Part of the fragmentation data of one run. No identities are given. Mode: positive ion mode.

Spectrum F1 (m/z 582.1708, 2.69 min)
97.024 28
98.029 2
136.063 39
137.061 3
268.105 100
269.110 10
315.077 15
337.055 5

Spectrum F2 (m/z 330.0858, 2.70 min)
81.027 23
91.051 23
96.045 19
97.027 100
102.109 21
107.056 19
109.087 23
113.042 21
121.094 23
123.081 26
135.023 30
137.065 21
152.056 23
286.041 21
296.104 18
312.203 19
326.110 21
328.141 27

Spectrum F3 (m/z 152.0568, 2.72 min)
93.051 45
94.056 30
96.040 40
96.123 10
108.075 100
109.067 65
134.042 26
136.085 27
139.185 7
150.075 15

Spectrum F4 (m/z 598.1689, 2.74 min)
97.030 10
137.046 6
152.060 27
281.096 6
282.109 5
284.099 100
285.097 11
294.982 6
295.208 6
315.080 7
322.088 7
330.080 9
337.051 19
356.117 7
376.196 5
413.844 5
425.211 6
444.101 6

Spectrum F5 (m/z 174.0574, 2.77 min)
89.033 5
91.048 13
96.043 7
102.042 100
103.053 66
104.055 14
117.070 9
118.066 7
119.056 5
120.048 7
122.055 5
128.048 51
129.052 26
130.065 69
133.060 6
146.065 38
147.062 6
174.056 44

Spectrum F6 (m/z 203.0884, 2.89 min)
96.040 100
96.990 4
98.065 22
105.047 13
107.053 6
108.042 69
109.057 17
110.098 6
114.096 11
123.082 27
124.076 12
125.076 12
126.052 20
127.078 15
141.060 11

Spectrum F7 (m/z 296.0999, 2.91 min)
97.032 10
98.065 17
107.038 15
108.042 8
109.058 14
115.054 15
122.063 16
123.076 20
133.045 16
139.123 15
264.178 33
265.164 14
268.147 16
269.106 14
271.097 11
273.013 12
278.089 100
279.109 15

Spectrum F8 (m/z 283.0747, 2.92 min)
93.039 50
99.041 35
110.062 32
113.102 73
117.057 27
121.064 49
124.035 50
129.050 32
131.835 18
132.118 39
133.076 38
136.060 95
152.056 37
253.100 41
264.080 73
265.068 31
266.127 39
281.120 100

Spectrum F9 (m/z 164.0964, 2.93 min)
93.025 22
93.131 9
94.041 40
95.013 9
103.049 14
104.045 13
105.065 19
106.948 4
108.044 78
119.033 35
120.036 28
121.054 96
123.081 22
136.872 5
137.083 19
149.077 15
162.095 19
164.093 100

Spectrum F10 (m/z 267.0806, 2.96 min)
49.967 7
101.014 7
105.053 5
108.048 6
109.049 6
110.031 7
112.088 6
113.026 7
119.043 16
122.068 7
123.052 5
130.975 6
132.026 8
136.062 100
137.046 13
147.073 6
161.068 8
267.083 13

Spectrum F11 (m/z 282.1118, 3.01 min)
93.043 27
94.035 38
95.057 27
98.026 29
100.074 27
101.050 28
103.049 36
108.055 30
109.047 25
119.042 43
126.046 32
129.025 29
131.107 28
133.076 29
136.072 53
143.079 40
263.086 30
280.101 100

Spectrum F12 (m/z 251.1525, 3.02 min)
93.043 12
94.041 12
103.051 27
105.058 12
108.048 53
109.065 12
110.072 100
112.025 19
113.023 13
115.032 7
120.049 12
130.069 32
133.080 14
134.066 10
135.065 10
146.057 20
174.055 11
249.128 9

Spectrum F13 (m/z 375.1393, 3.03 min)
97.028 74
98.054 38
108.048 100
109.057 38
111.049 50
120.080 57
121.053 56
123.071 34
126.054 66
136.063 88
165.082 51
271.131 39
277.019 34
289.068 42
317.976 36
332.179 43
359.120 45
373.204 43

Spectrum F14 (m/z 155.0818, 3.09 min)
82.061 12
93.050 14
94.972 2
95.070 3
96.037 43
98.064 15
99.073 18
99.865 8
100.100 7
107.053 9
108.081 11
111.100 3
114.053 8
115.087 17
127.085 100
128.084 21
137.068 13
155.085 67

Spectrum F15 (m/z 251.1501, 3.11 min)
91.047 4
93.042 25
95.065 4
108.045 72
109.048 6
110.070 100
111.071 9
113.030 16
114.036 6
119.033 8
126.049 5
133.066 4
135.073 4
136.065 17
137.046 5
144.045 9
249.134 4
251.153 9

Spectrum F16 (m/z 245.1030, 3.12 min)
91.034 2
97.039 4
98.059 17
108.068 4
110.037 2
113.029 7
121.073 3
122.104 2
123.045 3
125.070 100
126.073 9
153.102 7
166.070 3
181.099 17
182.105 5
245.100 3

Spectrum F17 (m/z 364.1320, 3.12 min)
97.034 10
98.060 8
110.058 7
111.039 7
120.062 10
122.071 11
123.065 9
124.036 8
174.008 7
183.183 11
264.108 30
265.137 9
293.021 9
306.109 9
345.133 11
348.254 7
362.125 8
364.132 100

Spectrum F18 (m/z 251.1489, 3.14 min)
93.041 15
94.042 5
95.069 2
107.050 2
108.043 33
109.060 5
110.072 100
111.072 4
113.031 10
119.039 8
126.049 5
130.058 2
134.069 2
136.061 18
137.057 3
138.061 2
144.052 5
178.140 2

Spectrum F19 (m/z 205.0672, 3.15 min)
91.052 5
95.023 4
96.042 100
103.053 3
104.048 8
108.055 15
112.042 5
115.050 4
117.056 4
119.053 5
127.068 3
130.064 11
131.075 3
133.077 4
146.098 3
160.082 4
161.090 3
164.056 3

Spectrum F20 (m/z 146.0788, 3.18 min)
100.075 48
111.040 100
112.971 15
113.026 40
115.053 5
126.039 32
127.035 53

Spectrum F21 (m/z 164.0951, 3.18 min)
93.029 13
94.037 38
95.047 6
96.056 8
105.045 7
106.043 4
107.038 13
108.041 38
119.035 34
120.042 73
121.050 100
122.056 29
123.065 17
148.064 5
149.082 5
152.035 11
162.082 6
164.097 63

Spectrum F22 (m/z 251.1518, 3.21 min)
93.042 9
94.038 4
95.058 5
106.061 2
108.044 17
109.053 3
110.070 100
111.069 7
113.028 5
119.033 11
120.057 2
136.061 21
137.058 2
144.048 4
251.150 12

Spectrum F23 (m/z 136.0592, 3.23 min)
91.057 45
94.060 7
95.058 100
108.080 18
113.036 22

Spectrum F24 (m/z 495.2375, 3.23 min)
95.058 6
110.071 100
136.061 42
137.061 8
251.148 20
252.146 2
452.101 3

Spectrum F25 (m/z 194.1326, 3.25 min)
91.058 56
94.059 60
103.052 33
104.049 43
105.051 31
106.062 62
108.057 100
109.074 53
117.041 31
120.081 35
121.073 58
122.058 35
126.034 31
131.100 31
132.094 31
134.064 35
135.065 35
150.049 34

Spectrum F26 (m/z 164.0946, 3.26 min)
92.041 12
94.038 50
95.045 9
105.043 13
106.042 12
107.038 22
108.046 56
109.032 8
119.036 24
120.040 69
121.050 100
122.056 41
123.068 22
124.069 8
148.063 9
149.074 24
152.029 9
164.095 100

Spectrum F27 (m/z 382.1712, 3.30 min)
98.054 12
113.077 22
121.054 12
131.058 16
137.064 16
257.075 14
268.103 39
303.005 20
312.100 12
332.988 12
340.936 16
345.117 12
347.168 14
350.228 12
363.134 12
364.174 13
380.167 79
382.166 100

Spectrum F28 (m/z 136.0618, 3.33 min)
91.051 100
105.638 13

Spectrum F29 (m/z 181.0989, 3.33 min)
91.048 33
94.059 40
105.038 43
106.064 100
107.061 89
108.034 40
110.066 59
111.987 42
115.103 32
118.059 35
119.057 22
121.066 49
123.064 38
125.068 35
138.080 82
140.075 38
145.064 36
153.146 58

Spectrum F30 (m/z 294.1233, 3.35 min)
100.068 11
106.060 23
107.070 10
110.055 9
110.112 12
112.071 10
113.034 21
117.085 12
120.045 12
121.074 100
122.077 21
126.030 9
144.051 21
160.053 10
275.123 9
276.141 11
278.127 21
292.134 31

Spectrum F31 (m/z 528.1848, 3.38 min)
113.053 3
125.071 6
136.062 33
137.048 10
150.079 12
151.082 2
152.061 28
153.060 5
267.073 11
282.118 100
283.112 19
284.100 94
285.093 14
286.102 10
287.146 7
304.054 2
442.257 2

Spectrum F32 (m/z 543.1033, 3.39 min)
108.045 25
113.026 32
263.096 29
267.064 25
280.121 42
284.107 89
285.169 23
291.151 26
296.126 78
297.115 81
298.117 27
299.087 40
300.140 100
301.138 83
302.097 90
317.021 49
413.102 24
432.108 35

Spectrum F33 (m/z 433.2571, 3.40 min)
98.063 10
100.073 13
110.066 13
113.030 10
126.089 12
136.074 13
139.054 10
144.038 10
154.092 15
262.175 39
263.170 100
282.007 15
288.098 13
289.234 13
317.017 27
341.240 10
344.105 12
387.110 10

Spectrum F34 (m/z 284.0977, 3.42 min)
94.031 25
97.011 41
99.007 14
106.040 13
108.030 41
112.009 22
113.024 41
123.063 37
124.055 25
125.045 27
126.040 14
130.064 19
133.064 14
135.029 14
150.081 44
152.061 100
267.114 16
282.129 40

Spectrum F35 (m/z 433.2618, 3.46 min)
113.026 6
127.050 5
128.092 5
136.055 5
144.046 11
154.086 18
155.085 6
173.063 6
236.131 5
262.179 20
263.177 10
277.204 5
299.069 5
313.348 5
317.016 8
324.160 5
414.201 5
433.265 100

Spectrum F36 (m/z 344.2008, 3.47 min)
100.110 100
101.113 8
106.063 3
108.043 2
109.076 3
113.023 2
124.090 2
125.069 22
144.047 3
181.112 4
268.135 3
273.082 3
279.144 2
307.180 4
317.029 4
325.166 2
326.162 4

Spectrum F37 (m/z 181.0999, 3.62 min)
93.052 23
94.063 24
97.079 52
98.049 25
103.070 22
104.045 16
105.045 29
107.103 21
108.080 94
109.075 28
121.081 34
122.071 24
125.067 100
136.070 12
138.075 23
140.074 25
146.056 17
179.075 26

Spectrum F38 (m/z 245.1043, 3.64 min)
97.070 2
98.057 19
108.046 11
109.068 4
110.033 2
114.052 3
125.070 100
126.074 8
127.050 13
130.064 4
153.088 4
181.100 30
182.097 4

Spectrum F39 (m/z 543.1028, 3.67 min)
267.085 12
268.099 10
296.107 23
297.137 28
298.120 29
299.019 22
299.135 15
300.129 19
301.155 62
302.106 53
317.026 41
318.037 8
340.034 12
424.049 12
425.056 27
426.060 11
479.104 25
543.103 100

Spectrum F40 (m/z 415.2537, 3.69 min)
118.081 7
121.115 6
126.083 8
132.036 7
154.081 5
164.034 6
220.072 6
251.097 6
275.117 6
282.081 6
284.109 7
288.083 7
301.048 8
317.064 6
318.037 6
370.201 7
413.178 10
415.250 100

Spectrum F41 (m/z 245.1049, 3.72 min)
97.073 3
98.057 13
108.045 8
125.070 100
126.070 7
127.053 5
130.065 4
153.098 4
181.100 46
182.101 6

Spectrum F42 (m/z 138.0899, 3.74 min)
94.064 100
95.067 36
123.060 37

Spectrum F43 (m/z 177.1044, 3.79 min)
91.054 16
92.044 22
93.045 25
100.074 100
103.051 39
104.051 20
117.056 41
118.051 30
119.048 17
120.080 13
121.072 18
130.068 41
131.064 29
132.074 15
133.068 34
144.051 14
159.084 16
160.088 13

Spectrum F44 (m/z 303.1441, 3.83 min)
96.067 4
103.051 5
106.063 6
107.066 4
110.070 5
122.075 6
123.075 11
124.019 4
130.062 12
137.063 5
139.106 8
159.068 5
160.062 5
283.102 6
286.103 6
288.089 4
301.171 9
303.142 100

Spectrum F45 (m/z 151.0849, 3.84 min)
75.622 11
106.067 18
106.537 8
107.053 100
108.301 6
109.064 24

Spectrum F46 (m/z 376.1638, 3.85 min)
109.072 4
110.073 16
112.048 4
279.049 4
284.116 4
286.106 4
293.147 4
295.146 4
297.124 4
307.033 4
313.082 4
335.033 5
341.118 5
342.741 4
346.233 4
358.116 4
374.185 8
376.167 100

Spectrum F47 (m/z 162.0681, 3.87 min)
91.951 6
93.039 14
98.108 12
103.063 15
105.073 41
115.056 11
116.869 3
118.063 8
119.068 10
120.053 100
121.037 14
122.057 18
127.959 10
128.046 12
135.100 17
136.079 13

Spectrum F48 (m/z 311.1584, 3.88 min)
95.064 6
96.055 5
100.032 7
107.049 15
108.062 6
111.088 6
119.031 7
122.071 5
123.074 13
124.076 9
130.065 14
136.058 7
139.041 4
269.030 7
287.035 8
293.161 100
294.158 21
309.144 7

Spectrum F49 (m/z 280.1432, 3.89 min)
91.047 5
94.039 8
95.061 5
100.071 5
103.035 4
105.028 3
107.046 7
108.040 27
120.042 12
120.126 5
121.045 14
123.055 9
126.049 4
134.061 4
149.021 3
263.110 5
278.150 6
280.140 100

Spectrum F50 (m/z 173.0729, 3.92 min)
91.047 10
92.046 13
98.058 15
102.043 100
103.051 72
112.017 9
117.052 8
126.033 8
127.081 9
128.048 28
129.047 22
130.068 35
131.062 9
134.088 8
145.079 18
146.082 9
154.105 8
173.070 15

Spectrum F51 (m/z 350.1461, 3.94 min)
91.051 46
100.075 44
102.132 40
106.060 49
108.059 49
123.074 55
130.058 54
160.084 43
270.125 41
290.105 58
301.135 46
302.086 50
307.147 41
308.122 39
310.072 76
313.173 100
317.066 40
348.099 56

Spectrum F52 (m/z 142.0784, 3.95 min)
94.992 9
97.013 9
112.030 45
113.029 100
114.031 27
115.038 5
115.127 4
126.033 31

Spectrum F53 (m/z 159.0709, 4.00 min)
100.066 47
101.067 20
102.036 21
103.049 57
104.055 23
104.945 9
111.054 22
112.018 14
112.903 6
113.037 26
117.059 37
119.039 22
120.053 41
129.033 7
130.070 100
132.080 22

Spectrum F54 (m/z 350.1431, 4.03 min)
103.088 23
109.040 27
112.117 29
119.029 30
122.056 24
137.142 25
146.048 23
164.091 36
182.066 37
263.106 26
285.133 24
288.111 26
305.114 24
332.173 38
333.197 27
333.295 26
337.062 23
350.143 100

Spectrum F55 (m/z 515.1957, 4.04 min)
120.074 3
126.057 3
136.068 3
183.107 2
267.078 8
268.101 7
269.091 100
270.100 21
271.104 13
274.142 3
278.114 3
288.119 3
295.138 3
299.041 3
301.022 2
453.203 2
496.113 3
513.193 3

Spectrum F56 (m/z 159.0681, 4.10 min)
98.000 12
98.060 6
99.006 15
100.020 29
102.047 11
103.054 52
112.023 16
113.021 5
116.072 15
116.158 3
117.056 12
119.057 13
120.065 31
128.049 15
129.051 13
130.063 100
132.078 17
159.064 9

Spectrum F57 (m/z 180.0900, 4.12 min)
93.041 45
94.040 40
95.021 50
96.058 28
106.050 24
107.060 24
109.026 31
109.080 36
110.061 23
113.056 26
118.060 31
120.055 89
121.059 39
122.032 33
123.026 28
136.054 56
137.046 69
180.089 100

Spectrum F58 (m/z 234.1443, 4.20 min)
91.050 7
94.035 13
96.052 17
106.041 40
107.053 24
108.047 55
109.050 55
110.057 7
114.089 6
119.054 6
121.060 10
123.064 52
128.056 7
130.061 9
133.050 31
135.057 13
150.079 100
151.075 10

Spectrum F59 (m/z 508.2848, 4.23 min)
107.080 4
110.058 5
120.083 6
126.086 4
129.069 5
136.066 4
154.082 6
263.156 19
264.165 5
267.137 4
268.100 12
277.120 6
304.004 4
337.010 4
337.200 25
374.166 4
379.125 4
508.286 100

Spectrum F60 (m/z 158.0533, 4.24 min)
91.049 26
98.004 54
99.005 10
102.042 28
103.048 42
105.069 11
112.905 2
113.027 7
114.848 4
115.028 9
117.056 10
128.051 12
129.064 9
130.065 100
131.057 5
158.052 11

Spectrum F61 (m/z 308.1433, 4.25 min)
95.055 6
104.046 7
105.081 6
109.075 17
116.065 9
119.055 6
121.066 6
122.069 8
125.067 7
130.072 9
135.093 44
148.094 6
149.044 6
161.040 6
290.161 15
292.107 11
306.139 8
308.144 100

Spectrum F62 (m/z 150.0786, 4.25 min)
55.902 31
92.049 60
105.046 100
107.032 82
109.075 69
130.037 71

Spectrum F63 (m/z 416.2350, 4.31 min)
110.070 11
116.038 5
119.113 6
121.078 5
122.064 4
123.083 5
224.744 4
279.035 4
283.135 6
286.137 5
289.157 4
293.108 5
295.099 5
330.025 4
372.215 5
375.035 5
398.231 6
416.239 100

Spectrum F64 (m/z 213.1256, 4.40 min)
94.060 46
98.057 35
100.072 55
107.064 50
113.101 50
115.054 78
116.053 38
122.082 75
123.091 100
130.060 77
131.064 32
135.088 37
137.064 26
140.038 44
145.069 49
147.092 76
150.093 27
156.036 27

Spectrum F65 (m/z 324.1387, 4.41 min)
93.043 8
95.064 8
107.057 9
109.070 12
110.069 27
114.065 6
119.099 6
123.078 15
130.067 7
132.075 6
138.091 10
263.110 8
266.064 6
281.148 7
296.154 10
307.127 9
322.144 20
324.141 100

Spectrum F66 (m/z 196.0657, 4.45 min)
91.046 39
94.036 79
95.057 61
105.036 49
106.077 39
106.995 100
107.061 75
108.034 50
111.049 34
119.038 65
120.048 34
122.066 37
123.070 67
124.074 28
133.034 37
135.097 40
135.991 30
136.077 38

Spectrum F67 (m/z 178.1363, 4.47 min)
91.049 46
94.062 51
104.046 50
106.059 30
107.067 100
108.073 97
117.053 36
120.051 42
121.056 48
123.096 40
130.066 75
133.059 24
134.064 24
136.047 80
159.061 29
160.046 43
162.058 30
178.133 33

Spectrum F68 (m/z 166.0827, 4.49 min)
94.062 24
97.023 6
103.044 25
105.070 100
106.047 23
108.042 58
110.050 40
120.078 19
121.092 23
122.054 22
126.049 8
132.085 32
134.096 33
135.056 51
137.075 29
142.042 24
151.060 23

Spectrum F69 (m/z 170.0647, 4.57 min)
91.056 42
97.006 34
99.026 76
100.061 39
101.029 28
104.050 44
107.065 45
108.042 100
109.999 29
110.066 45
115.052 43
126.030 35
127.061 44
136.066 28
138.046 46
140.047 46
145.029 36
152.048 39

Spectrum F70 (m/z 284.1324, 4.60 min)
91.052 17
93.040 20
95.057 9
103.053 29
109.074 54
110.071 100
118.064 21
120.080 34
123.077 29
130.065 97
131.066 12
158.057 18
159.067 12
254.118 9
255.132 10
257.144 22
265.066 12
268.115 12

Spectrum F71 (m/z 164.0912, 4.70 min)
93.054 16
96.036 20
104.029 16
105.069 100
106.068 38
107.072 14
109.060 19
120.049 17
134.069 27
135.095 18
145.049 16
148.035 15
150.058 7
162.193 6

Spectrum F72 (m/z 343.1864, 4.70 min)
107.048 3
109.078 10
110.068 2
115.031 3
130.075 5
133.073 2
137.076 4
145.088 5
264.114 2
281.194 3
308.115 2
309.119 3
311.172 3
324.163 3
325.172 13
341.164 10
341.278 2
343.183 100

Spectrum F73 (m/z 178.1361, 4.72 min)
92.045 13
94.061 18
103.052 27
104.057 15
106.059 25
107.064 18
108.078 24
109.073 37
110.079 16
121.074 70
123.089 26
130.064 28
131.069 13
133.075 16
134.086 12
135.089 34
136.053 17
178.137 100

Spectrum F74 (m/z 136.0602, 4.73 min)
91.051 100
92.286 16

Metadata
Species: Bacteria (unidentified marine isolate)
Mass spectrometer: micrOTOF-Q II
Insecticidal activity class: C
Extract: ethyl acetate
Material: bacterial culture extract
Medium: A1 liquid medium
Method: C18 reverse phase, ESI positive, micrOTOF-Q II
Dataset: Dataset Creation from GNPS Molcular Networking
